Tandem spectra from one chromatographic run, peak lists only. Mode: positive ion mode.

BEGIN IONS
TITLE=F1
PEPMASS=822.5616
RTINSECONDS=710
135.004 3
216.923 7
218.921 4
226.958 3
686.794 9
687.133 7
687.466 5
802.222 4
822.565 100
END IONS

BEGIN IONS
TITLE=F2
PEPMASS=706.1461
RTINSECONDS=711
90.979 2
129.987 2
158.964 2
216.924 3
226.954 4
265.965 2
337.109 2
365.137 4
686.800 50
687.135 49
687.469 29
687.808 12
688.138 5
706.146 100
END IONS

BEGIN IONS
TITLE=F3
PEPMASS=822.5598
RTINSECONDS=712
216.923 5
218.923 5
686.800 8
687.130 12
688.139 3
706.144 3
783.862 3
784.214 4
784.538 3
822.566 100
END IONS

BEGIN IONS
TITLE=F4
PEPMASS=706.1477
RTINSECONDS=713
82.948 1
129.991 2
158.965 2
200.955 1
216.921 2
226.952 4
337.102 1
365.139 4
686.800 28
687.137 32
687.470 19
687.808 9
688.142 2
706.147 100
END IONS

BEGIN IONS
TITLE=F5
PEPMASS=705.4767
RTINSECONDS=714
64.980 2
90.977 2
135.006 3
158.966 3
216.926 6
226.954 7
260.955 2
365.136 5
438.291 2
686.801 23
687.133 37
687.469 26
687.806 5
705.477 100
END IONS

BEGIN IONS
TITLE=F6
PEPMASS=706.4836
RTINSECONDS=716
158.968 1
200.954 1
226.953 4
265.964 1
365.140 2
496.335 1
621.422 1
686.804 9
687.138 9
687.475 4
687.803 2
688.138 1
704.130 1
706.482 100
END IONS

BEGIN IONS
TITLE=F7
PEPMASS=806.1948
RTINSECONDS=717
216.925 12
218.916 7
226.954 19
706.489 7
783.541 92
783.872 100
784.207 81
784.538 43
784.874 19
785.209 9
802.542 12
802.874 20
803.213 22
803.550 19
END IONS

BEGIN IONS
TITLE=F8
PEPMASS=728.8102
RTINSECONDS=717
216.926 7
226.953 21
685.438 21
686.448 12
686.815 8
687.465 9
705.471 9
705.815 12
706.147 78
706.482 100
706.818 67
707.158 29
707.493 10
725.838 8
END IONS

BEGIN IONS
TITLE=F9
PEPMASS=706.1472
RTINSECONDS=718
158.963 1
200.955 1
226.952 2
265.963 1
365.139 2
686.806 2
687.136 2
687.468 1
687.805 1
706.147 100
END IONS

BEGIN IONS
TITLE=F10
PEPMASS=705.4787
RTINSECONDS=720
158.964 6
200.956 14
216.924 18
226.952 13
365.139 17
409.262 9
467.310 7
525.346 8
686.807 13
687.133 29
687.474 8
687.807 8
701.152 7
705.480 100
END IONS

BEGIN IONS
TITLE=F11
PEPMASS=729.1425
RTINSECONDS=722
158.966 3
216.923 4
218.921 3
226.949 7
706.071 4
706.146 81
706.483 100
706.738 5
706.816 67
707.150 26
707.485 12
707.819 6
725.488 6
725.826 7
END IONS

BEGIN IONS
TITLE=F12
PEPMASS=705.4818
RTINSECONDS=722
135.007 10
158.967 11
216.926 26
226.953 39
365.134 20
409.274 9
438.292 17
496.320 15
563.386 10
686.799 26
687.138 12
687.465 23
692.300 8
705.475 100
END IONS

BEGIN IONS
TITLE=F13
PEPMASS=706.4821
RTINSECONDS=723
226.954 1
686.801 1
706.483 100
END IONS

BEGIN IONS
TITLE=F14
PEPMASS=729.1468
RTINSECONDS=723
158.963 7
206.895 7
216.921 9
218.917 7
226.952 7
686.441 6
706.150 84
706.482 100
706.817 76
707.149 31
707.489 18
707.826 5
725.824 8
726.160 7
END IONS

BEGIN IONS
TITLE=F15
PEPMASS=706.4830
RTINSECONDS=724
216.924 1
226.952 1
706.482 100
END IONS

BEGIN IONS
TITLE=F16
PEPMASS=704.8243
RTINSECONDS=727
158.966 33
184.079 7
200.953 17
226.952 100
227.957 8
228.958 3
294.947 5
362.927 25
430.913 10
561.527 4
END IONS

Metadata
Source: Homo sapiens
Mass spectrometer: maXis
Method: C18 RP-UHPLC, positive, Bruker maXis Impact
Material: vaginal swab
Clinical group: pregnant
Treatment: before probiotic supplement
Data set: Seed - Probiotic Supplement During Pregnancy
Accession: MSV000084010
